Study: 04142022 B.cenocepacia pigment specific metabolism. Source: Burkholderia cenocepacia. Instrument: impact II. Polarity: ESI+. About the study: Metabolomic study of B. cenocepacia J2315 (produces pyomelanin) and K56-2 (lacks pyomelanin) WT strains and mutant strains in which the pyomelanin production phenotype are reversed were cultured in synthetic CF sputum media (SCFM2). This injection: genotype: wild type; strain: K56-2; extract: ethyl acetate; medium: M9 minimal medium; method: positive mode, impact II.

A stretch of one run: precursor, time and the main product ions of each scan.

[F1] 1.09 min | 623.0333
{"productMz": [125.9916, 269.9363, 289.9440, 290.9280, 291.9386, 331.9546, 351.9613, 393.9705, 413.9772, 415.9734, 455.9876, 457.9844, 475.9937, 477.9893, 540.0059, 541.0103, 558.0167, 623.0308],
 "rel": [108, 106, 137, 93, 96, 271, 196, 378, 249, 209, 275, 89, 289, 428, 775, 135, 273, 1000]}

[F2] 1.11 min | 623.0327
{"productMz": [125.9917, 269.9373, 289.9438, 329.9573, 331.9546, 351.9620, 353.9562, 393.9710, 413.9781, 415.9725, 455.9870, 457.9822, 475.9949, 477.9887, 540.0068, 541.0101, 558.0164, 623.0314],
 "rel": [120, 149, 220, 132, 296, 219, 98, 484, 311, 256, 284, 105, 346, 513, 919, 115, 282, 1000]}

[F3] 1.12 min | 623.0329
{"productMz": [125.9917, 269.9375, 287.9477, 289.9437, 290.9286, 331.9543, 351.9612, 353.9552, 393.9714, 413.9778, 415.9734, 455.9884, 475.9939, 477.9900, 540.0066, 541.0085, 558.0183, 623.0327],
 "rel": [171, 174, 132, 274, 142, 400, 281, 130, 551, 353, 258, 400, 416, 564, 1000, 137, 337, 958]}

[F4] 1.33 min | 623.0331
{"productMz": [125.9914, 269.9368, 289.9430, 290.9283, 329.9595, 331.9540, 351.9588, 393.9709, 413.9765, 415.9728, 455.9881, 457.9830, 475.9948, 477.9904, 540.0067, 541.0093, 558.0174, 623.0321],
 "rel": [110, 126, 167, 111, 103, 270, 173, 413, 261, 246, 325, 109, 323, 486, 774, 121, 290, 1000]}

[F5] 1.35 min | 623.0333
{"productMz": [125.9918, 269.9366, 289.9438, 290.9274, 291.9390, 331.9539, 351.9615, 353.9583, 373.9635, 393.9710, 413.9779, 415.9735, 455.9894, 475.9944, 477.9886, 540.0068, 558.0163, 623.0316],
 "rel": [135, 130, 200, 115, 149, 308, 194, 118, 121, 506, 302, 248, 314, 364, 543, 890, 299, 1000]}

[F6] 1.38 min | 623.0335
{"productMz": [125.9922, 269.9368, 287.9482, 289.9445, 291.9386, 331.9540, 351.9607, 353.9576, 393.9722, 413.9774, 415.9740, 455.9881, 475.9929, 477.9912, 540.0065, 541.0098, 558.0168, 623.0317],
 "rel": [125, 112, 102, 148, 106, 201, 129, 126, 384, 217, 202, 238, 322, 401, 733, 119, 250, 1000]}

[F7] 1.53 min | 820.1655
{"productMz": [199.1446, 200.1473, 622.0289, 623.0302],
 "rel": [1000, 110, 180, 41]}

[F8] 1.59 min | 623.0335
{"productMz": [125.9904, 269.9369, 289.9433, 331.9550, 351.9595, 353.9564, 393.9711, 413.9787, 415.9735, 426.2050, 455.9893, 457.9850, 475.9940, 477.9896, 540.0060, 541.0101, 558.0172, 623.0319],
 "rel": [86, 114, 140, 249, 131, 92, 339, 242, 194, 101, 236, 89, 279, 382, 728, 89, 293, 1000]}

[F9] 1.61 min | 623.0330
{"productMz": [125.9920, 269.9376, 289.9433, 290.9273, 291.9395, 331.9543, 351.9609, 393.9701, 413.9778, 415.9722, 455.9886, 457.9842, 475.9936, 477.9897, 540.0074, 541.0099, 558.0168, 623.0316],
 "rel": [159, 160, 207, 131, 124, 333, 215, 441, 302, 237, 316, 118, 408, 484, 958, 107, 348, 1000]}

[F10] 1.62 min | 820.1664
{"productMz": [199.1445, 200.1484, 622.0286, 623.0311],
 "rel": [1000, 106, 194, 43]}

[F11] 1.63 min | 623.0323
{"productMz": [125.9920, 289.9437, 291.9364, 311.9497, 329.9581, 331.9560, 351.9597, 353.9574, 393.9722, 413.9774, 415.9729, 455.9872, 475.9938, 477.9895, 540.0073, 541.0104, 558.0167, 623.0296],
 "rel": [81, 130, 82, 90, 88, 206, 137, 80, 337, 241, 203, 298, 286, 391, 702, 101, 265, 1000]}

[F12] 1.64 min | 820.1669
{"productMz": [199.1447, 200.1480, 622.0280, 623.0306],
 "rel": [1000, 108, 218, 34]}

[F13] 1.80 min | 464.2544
{"productMz": [84.0444, 85.0519, 149.0509, 157.0973, 172.1219, 199.1446, 200.1480, 236.1204, 266.1170],
 "rel": [40, 49, 41, 35, 40, 1000, 104, 130, 52]}

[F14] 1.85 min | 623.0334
{"productMz": [269.9378, 287.9473, 289.9442, 290.9273, 329.9605, 331.9538, 351.9617, 353.9573, 393.9705, 413.9774, 415.9730, 455.9880, 475.9951, 477.9897, 540.0071, 541.0119, 558.0184, 623.0325],
 "rel": [96, 104, 171, 86, 89, 214, 237, 90, 388, 236, 249, 280, 347, 379, 722, 116, 246, 1000]}

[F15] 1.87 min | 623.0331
{"productMz": [269.9377, 287.9470, 289.9448, 329.9588, 331.9546, 351.9602, 353.9576, 393.9701, 413.9767, 415.9729, 455.9893, 457.9849, 475.9953, 477.9896, 540.0065, 541.0092, 558.0170, 623.0327],
 "rel": [104, 91, 125, 88, 221, 140, 93, 349, 251, 209, 240, 106, 319, 418, 711, 107, 306, 1000]}

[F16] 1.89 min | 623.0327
{"productMz": [269.9363, 289.9449, 290.9302, 291.9410, 329.9584, 331.9534, 351.9604, 353.9565, 393.9713, 413.9776, 415.9732, 455.9883, 475.9938, 477.9902, 540.0065, 541.0099, 558.0184, 623.0327],
 "rel": [136, 156, 100, 101, 100, 216, 207, 100, 407, 298, 241, 307, 325, 461, 913, 107, 288, 1000]}

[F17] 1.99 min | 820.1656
{"productMz": [197.1288, 199.1445, 200.1472, 622.0284, 623.0323],
 "rel": [37, 1000, 107, 191, 32]}

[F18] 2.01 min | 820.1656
{"productMz": [197.1281, 199.1444, 200.1476, 622.0300],
 "rel": [37, 1000, 110, 246]}

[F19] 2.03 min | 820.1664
{"productMz": [197.1287, 199.1448, 200.1477, 622.0288, 623.0303],
 "rel": [35, 1000, 107, 220, 52]}

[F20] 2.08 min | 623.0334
{"productMz": [269.9367, 289.9434, 290.9287, 291.9396, 331.9545, 333.9506, 351.9611, 353.9561, 393.9721, 413.9775, 415.9722, 455.9895, 475.9939, 477.9895, 540.0066, 541.0079, 558.0173, 623.0311],
 "rel": [141, 151, 97, 106, 230, 83, 181, 80, 386, 249, 219, 235, 295, 437, 813, 85, 253, 1000]}

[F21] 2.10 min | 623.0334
{"productMz": [125.9916, 269.9383, 289.9426, 290.9279, 311.9488, 331.9551, 351.9612, 393.9710, 413.9795, 415.9731, 455.9893, 457.9839, 475.9944, 477.9904, 540.0074, 541.0079, 558.0175, 623.0316],
 "rel": [87, 99, 146, 103, 85, 194, 167, 291, 224, 156, 214, 88, 239, 356, 677, 103, 224, 1000]}

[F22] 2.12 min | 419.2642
{"productMz": [219.1118, 221.1266, 222.1297, 239.1376],
 "rel": [48, 1000, 143, 120]}

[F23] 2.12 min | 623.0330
{"productMz": [125.9915, 269.9365, 289.9436, 290.9287, 291.9402, 329.9600, 331.9556, 351.9598, 393.9715, 413.9769, 415.9727, 455.9886, 475.9954, 477.9891, 540.0074, 541.0095, 558.0172, 623.0327],
 "rel": [115, 120, 176, 98, 82, 111, 264, 154, 348, 231, 173, 236, 305, 400, 748, 109, 274, 1000]}

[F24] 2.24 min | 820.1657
{"productMz": [197.1286, 199.1443, 200.1472, 622.0288, 623.0354],
 "rel": [30, 1000, 127, 254, 33]}

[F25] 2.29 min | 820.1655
{"productMz": [197.1283, 199.1445, 200.1480, 622.0302, 623.0348],
 "rel": [39, 1000, 107, 221, 33]}

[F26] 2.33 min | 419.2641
{"productMz": [219.1100, 221.1265, 222.1298, 239.1380],
 "rel": [41, 1000, 132, 133]}

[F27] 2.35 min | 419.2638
{"productMz": [199.1433, 221.1267, 222.1297, 239.1377],
 "rel": [31, 1000, 127, 125]}

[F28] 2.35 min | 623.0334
{"productMz": [125.9924, 287.9491, 289.9465, 290.9288, 329.9584, 331.9545, 351.9617, 353.9575, 393.9715, 413.9772, 415.9744, 455.9895, 457.9829, 475.9933, 477.9904, 540.0071, 558.0178, 623.0316],
 "rel": [117, 117, 156, 140, 117, 292, 199, 112, 416, 232, 218, 351, 125, 341, 439, 894, 307, 1000]}

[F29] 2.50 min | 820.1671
{"productMz": [199.1446, 200.1473, 622.0272, 623.0327],
 "rel": [1000, 115, 193, 32]}

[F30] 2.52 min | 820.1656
{"productMz": [199.1446, 200.1478, 622.0289, 623.0309],
 "rel": [1000, 125, 247, 35]}

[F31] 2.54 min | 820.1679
{"productMz": [197.1300, 199.1448, 200.1480, 622.0284, 623.0333],
 "rel": [29, 1000, 125, 256, 32]}

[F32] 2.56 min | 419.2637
{"productMz": [199.1449, 219.1113, 221.1264, 222.1307, 239.1376],
 "rel": [34, 43, 1000, 120, 162]}

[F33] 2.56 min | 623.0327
{"productMz": [125.9915, 269.9367, 287.9485, 289.9441, 291.9396, 331.9536, 351.9621, 353.9574, 393.9716, 395.9687, 413.9772, 415.9738, 455.9884, 475.9946, 477.9894, 540.0072, 558.0168, 623.0320],
 "rel": [79, 85, 81, 112, 87, 221, 147, 85, 380, 79, 224, 170, 237, 296, 408, 676, 226, 1000]}

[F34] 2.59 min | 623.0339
{"productMz": [269.9383, 287.9478, 289.9436, 290.9286, 291.9389, 329.9582, 331.9543, 351.9599, 353.9576, 393.9710, 413.9764, 415.9719, 455.9892, 475.9949, 477.9904, 540.0073, 558.0173, 623.0314],
 "rel": [109, 111, 193, 111, 120, 106, 265, 178, 105, 419, 257, 216, 256, 346, 489, 894, 307, 1000]}

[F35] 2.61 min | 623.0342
{"productMz": [125.9918, 269.9368, 289.9436, 329.9575, 331.9555, 333.9504, 351.9612, 353.9560, 393.9703, 413.9777, 415.9714, 455.9884, 457.9832, 475.9953, 477.9897, 540.0082, 558.0173, 623.0307],
 "rel": [99, 113, 168, 105, 252, 103, 151, 104, 352, 213, 217, 232, 92, 321, 381, 759, 294, 1000]}

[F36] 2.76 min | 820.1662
{"productMz": [199.1445, 200.1484, 622.0281, 623.0308],
 "rel": [1000, 109, 249, 37]}

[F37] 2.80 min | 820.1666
{"productMz": [197.1276, 199.1449, 200.1481, 622.0302, 623.0344],
 "rel": [26, 1000, 122, 227, 35]}

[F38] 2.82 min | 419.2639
{"productMz": [219.1103, 221.1265, 222.1292, 239.1376],
 "rel": [23, 1000, 107, 111]}

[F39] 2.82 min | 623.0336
{"productMz": [269.9362, 289.9434, 290.9286, 331.9544, 351.9616, 353.9556, 393.9714, 395.9690, 413.9771, 415.9743, 455.9889, 457.9838, 475.9945, 477.9903, 540.0063, 541.0083, 558.0156, 623.0308],
 "rel": [132, 154, 129, 240, 155, 105, 362, 104, 261, 193, 255, 89, 295, 405, 646, 116, 279, 1000]}

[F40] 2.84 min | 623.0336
{"productMz": [125.9917, 269.9383, 289.9451, 290.9292, 331.9537, 351.9601, 353.9557, 391.9769, 393.9719, 413.9766, 415.9732, 455.9892, 475.9933, 477.9913, 540.0068, 541.0082, 558.0159, 623.0303],
 "rel": [121, 115, 159, 124, 237, 214, 111, 91, 445, 265, 207, 292, 288, 475, 803, 95, 268, 1000]}

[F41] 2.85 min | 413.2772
{"productMz": [100.0753, 199.1447, 200.1491, 215.1397],
 "rel": [44, 1000, 117, 201]}

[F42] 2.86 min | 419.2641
{"productMz": [219.1100, 221.1269, 222.1307, 239.1369],
 "rel": [23, 1000, 108, 107]}

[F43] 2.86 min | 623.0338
{"productMz": [125.9920, 269.9387, 289.9445, 290.9306, 331.9557, 351.9598, 353.9566, 393.9704, 395.9695, 413.9770, 415.9748, 455.9904, 475.9939, 477.9891, 540.0071, 541.0096, 558.0167, 623.0317],
 "rel": [93, 113, 164, 89, 207, 167, 96, 405, 96, 205, 237, 272, 309, 378, 732, 106, 227, 1000]}

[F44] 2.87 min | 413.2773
{"productMz": [157.0969, 199.1447, 200.1484, 215.1388],
 "rel": [47, 1000, 102, 263]}

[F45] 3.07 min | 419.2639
{"productMz": [221.1267, 222.1300, 239.1369],
 "rel": [1000, 113, 121]}

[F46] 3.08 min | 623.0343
{"productMz": [125.9918, 287.9496, 289.9431, 290.9292, 291.9398, 331.9565, 351.9589, 373.9646, 393.9722, 413.9780, 415.9735, 455.9889, 457.9841, 475.9944, 477.9903, 540.0064, 558.0170, 623.0309],
 "rel": [118, 115, 174, 106, 121, 240, 164, 110, 368, 242, 183, 242, 125, 291, 389, 757, 252, 1000]}

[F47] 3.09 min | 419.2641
{"productMz": [221.1267, 222.1303, 239.1370],
 "rel": [1000, 102, 114]}

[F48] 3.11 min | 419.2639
{"productMz": [221.1267, 222.1299, 239.1373],
 "rel": [1000, 117, 129]}

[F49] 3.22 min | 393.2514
{"productMz": [127.0871, 157.0973, 163.1234, 180.1269, 197.1289, 198.1325, 199.1448, 200.1475],
 "rel": [23, 34, 181, 25, 1000, 100, 958, 84]}

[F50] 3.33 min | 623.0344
{"productMz": [269.9380, 289.9435, 290.9276, 291.9400, 331.9538, 333.9498, 351.9608, 353.9562, 393.9705, 413.9777, 415.9737, 455.9888, 475.9941, 477.9915, 540.0065, 541.0081, 558.0170, 623.0308],
 "rel": [105, 134, 107, 113, 299, 99, 222, 92, 412, 296, 249, 312, 298, 507, 835, 111, 312, 1000]}

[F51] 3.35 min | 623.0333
{"productMz": [125.9918, 289.9443, 290.9286, 309.9544, 331.9544, 351.9632, 353.9547, 373.9637, 393.9715, 413.9775, 415.9739, 455.9870, 475.9941, 477.9900, 540.0062, 541.0084, 558.0183, 623.0324],
 "rel": [107, 197, 95, 95, 227, 179, 92, 99, 401, 260, 207, 264, 288, 419, 748, 97, 264, 1000]}

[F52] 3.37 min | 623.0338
{"productMz": [269.9374, 289.9436, 290.9292, 331.9538, 351.9619, 373.9652, 393.9717, 395.9689, 413.9777, 415.9745, 455.9891, 457.9844, 475.9938, 477.9893, 540.0065, 541.0082, 558.0168, 623.0314],
 "rel": [116, 153, 100, 223, 158, 86, 370, 88, 250, 170, 255, 90, 285, 430, 734, 93, 252, 1000]}

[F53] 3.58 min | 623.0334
{"productMz": [125.9918, 269.9382, 289.9428, 290.9279, 291.9408, 331.9550, 351.9620, 393.9713, 413.9780, 415.9733, 455.9886, 457.9842, 475.9949, 477.9890, 540.0062, 541.0121, 558.0162, 623.0323],
 "rel": [114, 110, 193, 142, 132, 258, 196, 426, 310, 242, 322, 122, 347, 496, 898, 112, 317, 1000]}

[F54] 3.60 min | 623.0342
{"productMz": [125.9928, 269.9391, 289.9457, 329.9587, 331.9554, 351.9596, 353.9559, 393.9709, 413.9787, 415.9746, 455.9878, 457.9845, 475.9944, 477.9897, 540.0069, 541.0091, 558.0163, 623.0327],
 "rel": [104, 109, 167, 101, 252, 191, 106, 429, 269, 197, 303, 119, 354, 479, 896, 113, 310, 1000]}

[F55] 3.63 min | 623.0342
{"productMz": [125.9916, 269.9389, 289.9430, 291.9384, 329.9575, 331.9543, 351.9607, 393.9716, 413.9769, 415.9727, 455.9885, 457.9861, 475.9944, 477.9906, 540.0068, 541.0089, 558.0172, 623.0316],
 "rel": [117, 119, 153, 146, 105, 307, 210, 445, 255, 180, 324, 112, 354, 389, 819, 108, 314, 1000]}

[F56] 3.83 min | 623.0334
{"productMz": [125.9914, 289.9443, 290.9290, 291.9382, 331.9536, 333.9506, 351.9625, 393.9714, 413.9766, 415.9737, 455.9882, 457.9847, 475.9961, 477.9888, 540.0064, 541.0119, 558.0172, 623.0320],
 "rel": [80, 142, 77, 77, 186, 91, 168, 351, 191, 148, 232, 78, 275, 360, 699, 86, 251, 1000]}

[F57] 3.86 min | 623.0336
{"productMz": [125.9920, 269.9365, 274.9329, 289.9438, 331.9550, 351.9617, 353.9557, 393.9713, 413.9765, 415.9726, 455.9884, 457.9828, 475.9946, 477.9889, 540.0067, 541.0099, 558.0156, 623.0316],
 "rel": [112, 122, 104, 173, 219, 186, 109, 438, 245, 239, 297, 112, 336, 487, 873, 115, 330, 1000]}

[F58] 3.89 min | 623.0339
{"productMz": [125.9919, 269.9380, 289.9442, 291.9413, 331.9547, 333.9504, 351.9599, 393.9707, 413.9778, 415.9740, 455.9883, 457.9873, 475.9950, 477.9911, 540.0079, 541.0090, 558.0182, 623.0323],
 "rel": [108, 127, 170, 115, 251, 113, 193, 425, 270, 222, 299, 122, 379, 498, 880, 113, 303, 1000]}

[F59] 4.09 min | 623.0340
{"productMz": [125.9928, 269.9378, 287.9476, 289.9457, 291.9392, 329.9601, 331.9548, 351.9607, 393.9714, 413.9763, 415.9738, 455.9875, 475.9934, 477.9912, 540.0063, 541.0089, 558.0184, 623.0315],
 "rel": [105, 146, 90, 171, 92, 87, 247, 139, 377, 229, 171, 238, 242, 373, 748, 98, 257, 1000]}

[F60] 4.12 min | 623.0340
{"productMz": [269.9372, 287.9482, 289.9448, 290.9297, 291.9406, 331.9548, 349.9651, 351.9609, 393.9705, 413.9785, 415.9718, 455.9875, 475.9943, 477.9888, 540.0070, 541.0099, 558.0174, 623.0302],
 "rel": [112, 106, 135, 113, 100, 256, 107, 153, 421, 217, 209, 262, 276, 422, 765, 110, 308, 1000]}

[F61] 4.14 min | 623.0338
{"productMz": [125.9922, 269.9374, 289.9436, 290.9284, 331.9539, 351.9608, 353.9547, 373.9646, 393.9720, 413.9772, 415.9720, 455.9879, 475.9952, 477.9898, 540.0058, 541.0101, 558.0178, 623.0319],
 "rel": [129, 148, 157, 110, 253, 213, 104, 96, 378, 272, 210, 290, 329, 425, 797, 108, 287, 1000]}

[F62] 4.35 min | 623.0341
{"productMz": [125.9918, 269.9377, 289.9438, 290.9275, 329.9594, 331.9543, 351.9611, 393.9714, 395.9658, 413.9781, 415.9739, 455.9880, 475.9924, 477.9891, 540.0067, 541.0099, 558.0173, 623.0327],
 "rel": [94, 88, 122, 93, 90, 201, 137, 322, 76, 219, 159, 243, 238, 355, 655, 71, 253, 1000]}

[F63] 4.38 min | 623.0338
{"productMz": [125.9918, 269.9380, 289.9433, 290.9291, 331.9545, 351.9608, 353.9593, 393.9709, 413.9773, 415.9727, 455.9872, 457.9855, 475.9940, 477.9903, 540.0070, 541.0093, 558.0189, 623.0307],
 "rel": [133, 145, 155, 127, 284, 148, 101, 407, 239, 206, 309, 110, 341, 456, 739, 106, 245, 1000]}

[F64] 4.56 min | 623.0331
{"productMz": [125.9916, 269.9373, 287.9483, 289.9440, 290.9275, 329.9608, 331.9545, 351.9594, 393.9718, 413.9781, 415.9738, 455.9872, 475.9941, 477.9911, 540.0081, 541.0106, 558.0163, 623.0321],
 "rel": [87, 96, 87, 170, 109, 91, 225, 146, 350, 196, 182, 223, 257, 381, 690, 87, 316, 1000]}

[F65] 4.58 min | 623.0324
{"productMz": [125.9910, 289.9431, 290.9282, 291.9401, 329.9589, 331.9544, 333.9494, 351.9594, 353.9575, 393.9705, 413.9764, 415.9731, 455.9888, 475.9944, 477.9896, 540.0062, 558.0164, 623.0320],
 "rel": [83, 171, 75, 98, 76, 194, 88, 155, 82, 360, 190, 237, 302, 266, 392, 793, 285, 1000]}

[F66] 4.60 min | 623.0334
{"productMz": [125.9915, 269.9381, 289.9440, 290.9265, 291.9380, 331.9542, 351.9612, 373.9637, 393.9713, 413.9780, 415.9739, 455.9865, 475.9937, 477.9911, 540.0063, 541.0085, 558.0165, 623.0307],
 "rel": [129, 179, 187, 116, 109, 299, 171, 101, 383, 299, 232, 290, 343, 449, 750, 117, 325, 1000]}

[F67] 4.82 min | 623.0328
{"productMz": [125.9915, 269.9370, 287.9466, 289.9448, 290.9278, 291.9390, 331.9542, 351.9613, 353.9572, 393.9710, 413.9775, 415.9730, 455.9890, 475.9946, 477.9907, 540.0063, 558.0179, 623.0323],
 "rel": [121, 116, 116, 142, 105, 112, 279, 150, 109, 400, 285, 222, 304, 310, 387, 845, 353, 1000]}

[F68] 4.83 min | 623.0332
{"productMz": [125.9925, 269.9375, 274.9344, 289.9435, 291.9397, 331.9536, 351.9608, 393.9718, 413.9795, 415.9729, 455.9889, 457.9836, 475.9946, 477.9904, 540.0066, 541.0103, 558.0167, 623.0331],
 "rel": [133, 119, 100, 163, 142, 284, 212, 463, 318, 257, 310, 109, 333, 514, 891, 111, 330, 1000]}

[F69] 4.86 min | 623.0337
{"productMz": [125.9922, 269.9386, 289.9442, 290.9275, 329.9583, 331.9537, 351.9607, 353.9554, 393.9720, 413.9776, 415.9735, 455.9885, 475.9940, 477.9904, 540.0075, 541.0095, 558.0176, 623.0317],
 "rel": [156, 123, 202, 118, 108, 292, 296, 136, 470, 292, 241, 331, 373, 492, 847, 127, 333, 1000]}

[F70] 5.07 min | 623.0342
{"productMz": [125.9922, 269.9383, 289.9443, 290.9289, 331.9537, 333.9491, 351.9607, 353.9566, 393.9709, 413.9781, 415.9735, 455.9871, 475.9938, 477.9911, 540.0074, 541.0112, 558.0165, 623.0327],
 "rel": [108, 109, 130, 115, 285, 109, 214, 106, 392, 286, 227, 325, 300, 454, 824, 110, 334, 1000]}

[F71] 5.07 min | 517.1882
{"productMz": [106.0265, 110.0577, 137.9986, 153.0222, 185.0127, 197.0363, 240.0908, 270.0890, 271.0918, 272.0874],
 "rel": [273, 76, 87, 144, 128, 225, 224, 1000, 117, 55]}

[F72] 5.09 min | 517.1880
{"productMz": [106.0264, 110.0578, 137.9990, 153.0223, 185.0131, 197.0365, 208.0762, 240.0903, 241.0945, 270.0887, 271.0910, 272.0877],
 "rel": [276, 65, 97, 156, 144, 178, 26, 209, 28, 1000, 116, 30]}

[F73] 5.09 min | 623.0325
{"productMz": [269.9370, 289.9432, 290.9281, 329.9603, 331.9541, 351.9614, 373.9636, 393.9713, 413.9788, 415.9742, 455.9875, 457.9832, 475.9938, 477.9900, 540.0068, 541.0081, 558.0164, 623.0314],
 "rel": [110, 128, 89, 84, 214, 153, 98, 374, 203, 178, 280, 88, 278, 419, 773, 99, 287, 1000]}

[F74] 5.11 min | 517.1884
{"productMz": [106.0261, 110.0581, 137.9981, 153.0226, 185.0122, 197.0359, 240.0909, 270.0889, 271.0926, 272.0877],
 "rel": [344, 83, 96, 145, 142, 274, 224, 1000, 99, 36]}
